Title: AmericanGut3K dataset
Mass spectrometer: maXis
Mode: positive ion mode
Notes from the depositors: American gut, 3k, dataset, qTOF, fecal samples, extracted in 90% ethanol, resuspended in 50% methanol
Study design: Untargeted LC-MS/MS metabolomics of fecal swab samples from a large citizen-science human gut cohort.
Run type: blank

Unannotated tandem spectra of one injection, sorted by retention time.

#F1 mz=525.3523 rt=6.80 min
strong (>30%): 327.2028 509.4090 525.3546
medium (5-30%): 89.0611 108.0889 117.0879 133.0824 142.0258 192.0933 242.2876 268.2652 305.2435 420.9242 522.8234

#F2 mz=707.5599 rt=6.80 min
strong (>30%): 184.0748 566.5451 567.5548
medium (5-30%): 204.1116 243.2914 270.2838 340.3120 367.2652 482.2781 523.4662 549.5475 564.5396 565.5590 568.5509

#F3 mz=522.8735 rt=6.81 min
strong (>30%): 81.0283 83.0881 99.0730 173.0909 177.1095 183.2079 186.1252 215.1590 242.1591 288.9130 327.2052 514.3589 520.9232 521.3232

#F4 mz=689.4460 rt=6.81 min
strong (>30%): 552.5327
medium (5-30%): 157.1155 279.2415 293.2498 316.7909 534.5275 548.4713 550.4969 552.3661 553.5426 686.4752 686.5383 687.4927 689.4436

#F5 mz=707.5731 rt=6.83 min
strong (>30%): 566.5505 567.5516
medium (5-30%): 184.0706 280.2978 338.2887 340.3214 523.4669 548.5435 564.2827 564.5291 568.5543 671.9407 705.5575 707.5741

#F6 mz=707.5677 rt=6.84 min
strong (>30%): 566.5533 567.5490 707.5708
medium (5-30%): 184.0701 219.7538 310.3099 340.3187 492.7388 505.8196 523.4686 548.5439 561.8455 564.5434 568.5790

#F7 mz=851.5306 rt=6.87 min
strong (>30%): 851.5273
medium (5-30%): 74.9340 87.0480 108.0504 184.0709 271.1993 313.2732 388.2051 774.8895 806.5531 807.5296 832.8921 847.4566 847.5796

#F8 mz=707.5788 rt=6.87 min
strong (>30%): 566.5487
medium (5-30%): 127.1452 133.0802 149.1367 167.0270 184.0739 241.0397 322.3051 323.3214 523.4708 564.5345 565.5334 567.5475 705.4330

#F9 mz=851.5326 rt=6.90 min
strong (>30%): 851.5319
medium (5-30%): 86.9216 183.1499 184.0711 313.2339 317.1794 402.7603 707.5215 764.4843 805.5262 806.5328 807.5170 836.5324 848.5932

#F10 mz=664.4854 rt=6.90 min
strong (>30%): 522.5251 523.4760 523.5258 524.4786
medium (5-30%): 85.1014 137.1353 267.2207 268.2624 269.2712 504.5044 522.4396 524.4020 525.4760 664.4848

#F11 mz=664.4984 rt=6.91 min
strong (>30%): 522.5251 523.4720 524.4766
medium (5-30%): 125.1269 210.8407 266.1733 269.2646 299.2551 522.4587 523.5276 524.5356 525.5044 558.4247 664.4927

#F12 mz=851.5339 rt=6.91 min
strong (>30%): 851.5414
medium (5-30%): 99.0406 156.1045 183.0595 184.0698 339.2366 341.2421 489.3438 544.4667 671.6023 700.3866 805.5226 810.6920 846.1876

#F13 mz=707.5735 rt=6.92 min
strong (>30%): 564.5396 566.5507 567.5530 707.5693
medium (5-30%): 95.0876 109.1001 184.0707 306.2726 340.3163 347.6699 524.4761 551.4944 558.3347 568.5551

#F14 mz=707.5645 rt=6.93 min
strong (>30%): 566.5582 567.5513
medium (5-30%): 184.0754 260.9613 322.3207 380.3443 523.4775 548.5351 564.5093 565.5292 566.6882 568.5655 705.5101 707.5682

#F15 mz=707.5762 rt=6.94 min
strong (>30%): 566.5490 567.5555
medium (5-30%): 184.0725 193.8047 310.2951 322.3095 340.3209 523.4782 548.5398 564.5414 568.5604 669.1476 705.5318 705.5891

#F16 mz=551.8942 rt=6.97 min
strong (>30%): 117.0904 152.9676 157.1033 186.1248 244.1704 313.2517 313.7875 442.6682
medium (5-30%): 81.0371 215.1282 268.2608 362.9938 512.9611 549.3988

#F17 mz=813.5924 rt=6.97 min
strong (>30%): 184.0726 811.6543
medium (5-30%): 99.0779 115.0762 157.1209 176.0944 227.1072 255.2392 262.2548 287.6823 289.1522 537.4958 539.5099 550.5645

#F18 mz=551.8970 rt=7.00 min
strong (>30%): 97.0941 117.0924 133.0739 142.0223 175.1319 186.1246 223.0707 231.1550 233.1739 385.2652 389.2520 504.9092 505.3356 548.0775

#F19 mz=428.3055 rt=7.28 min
strong (>30%): 428.3059
medium (5-30%): 87.0389 89.0427 191.1797 302.1422 373.7234 407.9698 409.3932 425.8123 426.0067 426.3223

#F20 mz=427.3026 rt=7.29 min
strong (>30%): 427.3002
medium (5-30%): 81.0682 113.0926 140.1033 141.1272 145.0504 203.1060 267.2005 284.2932 367.2622 374.3676
weak (<5%): 384.1011

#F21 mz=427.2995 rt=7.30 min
strong (>30%): 427.3051
medium (5-30%): 125.0325 258.2325 283.1316 301.2871 303.1446 418.7838
weak (<5%): 113.0596 270.1062 285.1916 425.3756

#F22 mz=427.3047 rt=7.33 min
strong (>30%): 427.3002
medium (5-30%): 123.1182 162.9105 167.0655 202.1048 407.2600 425.2889
weak (<5%): 81.0718 194.1526 253.8746 351.8557 354.3340 398.3829 411.2911

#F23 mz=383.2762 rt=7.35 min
strong (>30%): 383.2761
medium (5-30%): 381.2294 381.3304
weak (<5%): 125.1347 203.1364 235.2057 282.2755 298.1038 319.3047 347.2844 365.2599 379.3997 381.2831

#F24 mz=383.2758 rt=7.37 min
strong (>30%): 383.2764
medium (5-30%): 83.0863 109.0648 143.0146 226.2052 336.2658 381.2896 381.3340
weak (<5%): 203.1239 213.9585 241.1147 295.2607

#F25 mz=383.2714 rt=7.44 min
strong (>30%): 383.2746
medium (5-30%): 89.0573 113.1325 128.1071 143.0152 173.0943 365.2870 381.3365

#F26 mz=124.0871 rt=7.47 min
strong (>30%): 124.0878
medium (5-30%): 83.0567

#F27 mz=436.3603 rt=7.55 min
strong (>30%): 98.9838
medium (5-30%): 101.0623 116.9933 144.1135 164.1461 227.1697 237.1441
weak (<5%): 80.9761 235.1180 304.8682 379.2292 381.1542 391.2151 421.3495

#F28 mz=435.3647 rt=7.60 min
strong (>30%): 98.9833
medium (5-30%): 116.9947 160.0900 178.9949 228.9993 244.0511 267.1554 289.8102 303.1338 377.2026 433.2359 433.2910
weak (<5%): 157.1403 198.9934

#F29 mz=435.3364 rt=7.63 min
strong (>30%): 98.9850
medium (5-30%): 116.9944 249.0231 267.1637 308.8153 374.7869 433.2867

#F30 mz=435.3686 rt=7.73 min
strong (>30%): 98.9835
medium (5-30%): 137.1296 216.0144 238.8868 267.1364 267.1732 282.2214 351.3222 353.2015 433.3873
weak (<5%): 183.8584 214.1534 375.7275 410.2407

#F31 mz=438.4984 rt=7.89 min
strong (>30%): 98.9852 438.5038
medium (5-30%): 173.1164 202.1364 264.0925 421.2797 435.3086 436.4024

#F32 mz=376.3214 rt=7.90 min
strong (>30%): 376.3232
medium (5-30%): 85.1022 110.0593 187.1474 203.8820 227.1982 274.1469 289.0182 370.7906

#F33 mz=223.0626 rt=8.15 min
strong (>30%): 147.0826 155.9760 177.9572 182.9537 183.9645 191.0086 191.9939 200.9722 207.0326 209.0136 223.0616
medium (5-30%): 132.9593 133.9700 154.9903

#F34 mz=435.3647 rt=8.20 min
strong (>30%): 98.9837
medium (5-30%): 116.9936 267.1661 433.3018
weak (<5%): 97.0986 100.1136 133.1026 157.1196 178.1529 179.0031 297.1141 308.2477 433.2029 433.2554

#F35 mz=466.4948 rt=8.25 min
strong (>30%): 466.4964
medium (5-30%): 142.0303 166.0893 171.1400 200.2012 233.1872 283.1742 299.0567 351.1878 411.0100 449.7815 464.4390 464.4885 464.5253

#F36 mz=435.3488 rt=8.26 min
strong (>30%): 98.9846
medium (5-30%): 116.9924 267.1782 433.2815
weak (<5%): 122.0594 179.1768 197.0101 198.0191 213.0010 216.0165 216.9881 229.0118 283.2619 343.1318

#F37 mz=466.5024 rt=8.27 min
strong (>30%): 466.5008
medium (5-30%): 93.0508 135.1165 163.1418 177.1268 201.1426 202.1599 214.2162 224.0611 225.0587 227.0398 244.1742 273.2520 464.4213

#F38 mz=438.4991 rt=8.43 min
strong (>30%): 98.9843 438.5027
weak (<5%): 100.0730 116.9973 179.9677 189.0692 208.9348 212.2427 302.0508 308.2572 310.3198 376.1486 415.8022 436.4028

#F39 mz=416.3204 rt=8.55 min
strong (>30%): 76.0403 159.1183 240.1550 257.2234 282.2094 323.2745 341.2876 414.3138
medium (5-30%): 151.0751 187.1441 193.1562 199.1567 267.2051 283.2490

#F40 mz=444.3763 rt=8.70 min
strong (>30%): 119.0850 131.0796 141.1604 181.0505 203.1781 207.0333 227.0195 267.2203 293.2408 399.2312 427.3809 429.0938 442.3041 444.3703

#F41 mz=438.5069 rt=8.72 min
strong (>30%): 98.9853 438.5032
medium (5-30%): 105.9602 109.0974 111.1145 116.9934 180.9805 268.1728 436.3540 436.3940
weak (<5%): 100.9887 133.0931 299.2574 379.2092

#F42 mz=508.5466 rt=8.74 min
strong (>30%): 508.5485
medium (5-30%): 86.1025 95.0853 98.9841 171.1289 197.1331 215.1427 283.1807 283.2587 316.1451 449.2198 490.3709 493.5015 506.4688

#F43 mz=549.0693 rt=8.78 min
strong (>30%): 117.0913 175.1335 233.1722
medium (5-30%): 98.9812 99.0803 108.0856 115.0763 157.1214 176.1382 205.1630 296.2559 310.2834 547.4678 547.5439

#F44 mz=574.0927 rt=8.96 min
strong (>30%): 117.0914 146.1091 175.1315 186.1212 215.1430 233.1731
medium (5-30%): 200.1208 204.1571 207.0777 222.1498 255.1573 291.2192 331.2238 572.0103

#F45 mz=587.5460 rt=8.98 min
strong (>30%): 587.5538
medium (5-30%): 87.0445 221.1480 233.1657 284.1859 287.9673 364.0640 446.7027 475.1830 496.3361 531.2484 558.0093 559.0259 566.5752

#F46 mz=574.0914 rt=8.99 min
strong (>30%): 117.0898 175.1322 186.1237 233.1772
medium (5-30%): 81.0315 87.0436 165.0883 196.1389 291.2058 389.2542 448.2859 505.3637 527.9970 572.0256

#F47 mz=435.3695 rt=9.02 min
strong (>30%): 98.9835
medium (5-30%): 116.9950
weak (<5%): 89.0588 99.1169 267.1642 421.3537

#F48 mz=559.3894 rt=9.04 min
strong (>30%): 81.0321 86.1038 87.0453 147.1129 194.1847 198.1803 233.1833 282.2785 310.3167 475.4068 515.3268 540.5443 556.3636 557.4086

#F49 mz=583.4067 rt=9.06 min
strong (>30%): 86.0505 115.0753 117.0892 215.1449 233.1733 247.8233 284.2920 303.1724 309.3263 331.2015 420.1312 545.8782 558.0360 580.5493

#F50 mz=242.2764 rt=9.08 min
strong (>30%): 85.1020
medium (5-30%): 85.0467 210.9039 214.8871

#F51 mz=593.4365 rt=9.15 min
strong (>30%): 99.0810 117.0909 175.1290 186.1224 215.1407 233.1726
medium (5-30%): 146.0988 224.1631 234.1803 244.1728 310.3111 355.0728 590.0637 590.7354

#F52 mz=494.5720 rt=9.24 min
strong (>30%): 494.5655
medium (5-30%): 85.0733 98.9857 177.1115 183.2114 267.1764 270.3151 364.8395 408.1907 453.3439 477.2901 491.4898 492.4635 492.5468

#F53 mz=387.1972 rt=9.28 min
strong (>30%): 387.1958
medium (5-30%): 97.0959 98.9836 122.1046 177.1184 207.0349 273.0844 299.0575 330.9992 339.3465 373.1476 385.1617 385.2545

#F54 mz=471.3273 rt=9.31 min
strong (>30%): 471.3269
medium (5-30%): 81.0661 213.1971 231.2069 273.2366 297.2796 303.7216 416.6544 423.3765 426.3289 435.3703 454.3668 468.4166 469.3865

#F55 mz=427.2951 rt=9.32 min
strong (>30%): 81.0671 90.9781 135.1157 139.0823 159.1127 205.1190 207.1014 223.2063 301.1697 336.3152 338.0850 381.2563 392.2903 425.3018

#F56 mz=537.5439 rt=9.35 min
strong (>30%): 281.2951 282.2795
medium (5-30%): 175.1327 211.1529 223.1445 227.1811 254.2473 283.2802 285.0225 299.2994 301.1933 329.2029 371.1032 535.4274

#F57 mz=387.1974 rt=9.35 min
strong (>30%): 385.2562 387.2001
medium (5-30%): 144.0901 161.1372 168.0756 174.0967 226.1772 274.8005 283.2806 303.2429 339.3488 341.2041 385.3474

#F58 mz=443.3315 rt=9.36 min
strong (>30%): 443.3370
medium (5-30%): 89.0583 141.0671 161.0929 167.0554 197.1390 203.1806 242.1931 362.2842 399.2321 429.0955 440.1049 440.5235 441.3173

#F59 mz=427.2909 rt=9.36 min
strong (>30%): 125.1269 135.1173 163.0781 181.0902 195.0955 204.1111 216.1794 309.2097 382.4415 413.4263 424.2674 424.4069 424.4813

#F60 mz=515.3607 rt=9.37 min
strong (>30%): 515.3600
medium (5-30%): 81.0322 89.0605 98.9827 223.0652 228.9977 256.2597 299.0619 476.4703 477.8255 512.2881 512.5261 513.2975 513.3397

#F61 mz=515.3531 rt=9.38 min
strong (>30%): 515.3576
medium (5-30%): 98.0980 98.9815 135.0215 167.0545 256.2662 257.2440 274.2781 307.1116 331.1732 412.2245 512.5060 513.4059 513.5167

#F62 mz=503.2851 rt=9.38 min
strong (>30%): 503.2780
medium (5-30%): 97.0625 98.9862 121.1013 399.2589 407.3274 412.2779 441.3581 461.3260 465.3006 487.1573 501.3266 501.3767 501.5164

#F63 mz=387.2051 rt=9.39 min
strong (>30%): 341.1934 385.2502 385.2849 385.3484
medium (5-30%): 95.0870 97.0631 149.1264 212.1963 213.1234 268.2563 275.2724 284.1181 300.0696 327.2646

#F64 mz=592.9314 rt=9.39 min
strong (>30%): 236.2389 264.2663 265.2686 310.3091 576.5772 577.5693
medium (5-30%): 186.1226 237.2430 254.2488 282.2813 292.3047 311.3092 558.5449 591.3788

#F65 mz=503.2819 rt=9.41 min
strong (>30%): 84.0441 98.9896 173.0154 183.1420 277.2120 290.8303 293.1563 311.2967 324.0139 399.2394 430.3804 444.3448 500.2849 501.3403

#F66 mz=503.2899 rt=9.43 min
strong (>30%): 503.2855
medium (5-30%): 101.0837 146.1091 191.1513 305.3053 310.1140 385.2612 397.1579 399.2283 444.0750 457.2812 477.3891 501.0426 501.3368

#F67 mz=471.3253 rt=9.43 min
strong (>30%): 471.3266
medium (5-30%): 89.0544 177.0423 211.1684 358.2455 468.5356 469.4129
weak (<5%): 163.1294 430.3826 436.2274 468.4496

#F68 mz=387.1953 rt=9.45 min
strong (>30%): 385.2541 385.2967 387.1971
medium (5-30%): 84.0894 87.0309 114.0915 133.0816 227.0268 308.1842 323.1185 327.0909 338.3208 341.2049
weak (<5%): 339.2555

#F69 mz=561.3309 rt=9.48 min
strong (>30%): 310.3105 559.3812 559.5146 561.3265
medium (5-30%): 125.1002 135.0975 137.0586 213.0802 263.2261 276.1452 282.2777 311.3164 515.3264 547.5567

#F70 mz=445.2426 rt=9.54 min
strong (>30%): 443.3340 445.2402
medium (5-30%): 147.1144 149.0437 267.2011 307.8765 327.2494 341.1891 359.0260 399.2353 404.9633 429.3812 442.4403 443.2925

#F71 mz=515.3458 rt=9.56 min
strong (>30%): 515.3503
medium (5-30%): 87.0442 108.0872 113.0605 183.0567 254.1170 254.8845 257.1855 308.7993 309.2011 435.3557 469.3189 473.2887 513.2345

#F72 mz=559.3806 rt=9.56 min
strong (>30%): 87.0433 559.3814
medium (5-30%): 186.1195 203.1286 205.1142 233.1696 273.2453 290.7863 310.7984 457.2844 507.3505 516.3374 557.3891 557.5737

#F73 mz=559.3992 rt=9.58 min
strong (>30%): 186.1357 203.1259 515.3297
medium (5-30%): 87.0368 132.1675 137.1072 175.1386 279.6903 307.0737 514.0336 517.1465 526.2828 556.3643 556.5084

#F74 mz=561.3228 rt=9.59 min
strong (>30%): 559.3798 561.3250
medium (5-30%): 228.2006 282.2762 310.3090 311.2943 312.3003 458.0481 515.3140 559.5215
weak (<5%): 82.0359 203.1821 422.9158 558.5023

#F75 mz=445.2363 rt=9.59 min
strong (>30%): 445.2376
medium (5-30%): 107.9685 173.1166 183.2074 282.8207 311.2943 341.1945 443.2994 443.3393
weak (<5%): 254.0123 275.1758 343.2082 400.2432

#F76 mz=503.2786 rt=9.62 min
strong (>30%): 503.2802
medium (5-30%): 162.9032 187.0387 458.2921 501.3584 501.5122
weak (<5%): 165.0548 173.9062 262.1750 268.2466 385.2053 399.2350 411.2823 487.0235

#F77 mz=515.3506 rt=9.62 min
strong (>30%): 515.3549
medium (5-30%): 98.9881 176.9892 303.1447 459.4808 471.3565 513.3433
weak (<5%): 165.0874 216.1438 283.2640 393.1533 411.2673 432.9740 470.3186

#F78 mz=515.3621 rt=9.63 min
strong (>30%): 84.0461 88.0709 98.9844 256.2779 311.1825 330.1233 369.2318 385.2208 387.3812 469.3153 474.9502 498.6653 512.3669 513.3566

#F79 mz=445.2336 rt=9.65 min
strong (>30%): 399.2330 443.3001 443.3362
medium (5-30%): 85.9086 145.0974 181.9429 187.0386 190.1295 240.1398 243.1194 354.2411 372.3635 404.9790 442.3743

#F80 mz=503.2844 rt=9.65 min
strong (>30%): 503.2834
medium (5-30%): 457.2714 458.2901 491.1759 501.3045 501.3361
weak (<5%): 166.0894 168.0802 183.9126 218.0798 295.1646 333.3265 400.2374 501.3804

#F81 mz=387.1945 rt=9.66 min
strong (>30%): 387.2000
medium (5-30%): 229.0881 269.1526 338.3260 339.3578 341.1868 385.2442 385.2932
weak (<5%): 269.1795 383.2763

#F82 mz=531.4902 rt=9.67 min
strong (>30%): 531.4877
medium (5-30%): 119.0850 162.1361 163.1482 190.8999 208.9172 209.9181 247.8051 264.2750 291.1502 400.0531 451.8316 503.2985 529.3663

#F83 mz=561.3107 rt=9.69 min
strong (>30%): 559.3802
medium (5-30%): 217.1982 310.3099 393.0476 393.2413 457.2744 515.3193 547.1588 559.5217
weak (<5%): 166.1642 267.2648 417.3528 515.3655 559.1338

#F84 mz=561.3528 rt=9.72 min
strong (>30%): 282.2770 559.3784
medium (5-30%): 149.1340 243.1346 269.2233 307.2652 310.3152 327.3380 335.3373 365.3005 515.3274 516.3353 546.4759 559.5103

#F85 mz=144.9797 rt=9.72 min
strong (>30%): 121.9651 144.9813
medium (5-30%): 131.9613

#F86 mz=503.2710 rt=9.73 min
strong (>30%): 155.1418 165.0837 192.9169 217.1006 219.2142 227.1519 256.1541 305.3167 357.1814 399.2383 400.2283 443.3352 457.2834 501.5211

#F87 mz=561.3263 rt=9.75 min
strong (>30%): 559.3797 561.3229
medium (5-30%): 87.0463 199.0991 282.2810 300.1634 310.3097 311.3010 400.0333 515.3256 559.5195
weak (<5%): 335.1230 383.8017 419.7232

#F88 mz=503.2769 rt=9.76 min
strong (>30%): 501.3373 503.2794
medium (5-30%): 137.1309 399.2342 457.2754 458.3022 501.3748
weak (<5%): 165.9208 302.2426 305.0089 437.1891 485.3291 500.2869 500.5069

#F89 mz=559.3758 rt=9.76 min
strong (>30%): 559.3796
medium (5-30%): 87.0459 119.0843 190.9035 262.1712 311.2799 311.3109 435.4011 457.2711 515.3159 547.3172 556.2586 556.3662 557.3765

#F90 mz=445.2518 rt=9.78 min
strong (>30%): 399.2335 443.2975 443.3360
medium (5-30%): 81.0714 165.0951 187.0336 203.1445 316.3896 341.1921 347.2015 415.2096 416.1418 442.3990 443.2714

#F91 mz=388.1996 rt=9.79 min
strong (>30%): 96.9956 341.1902 386.2606 388.2006
medium (5-30%): 135.1178 177.1052 283.1480
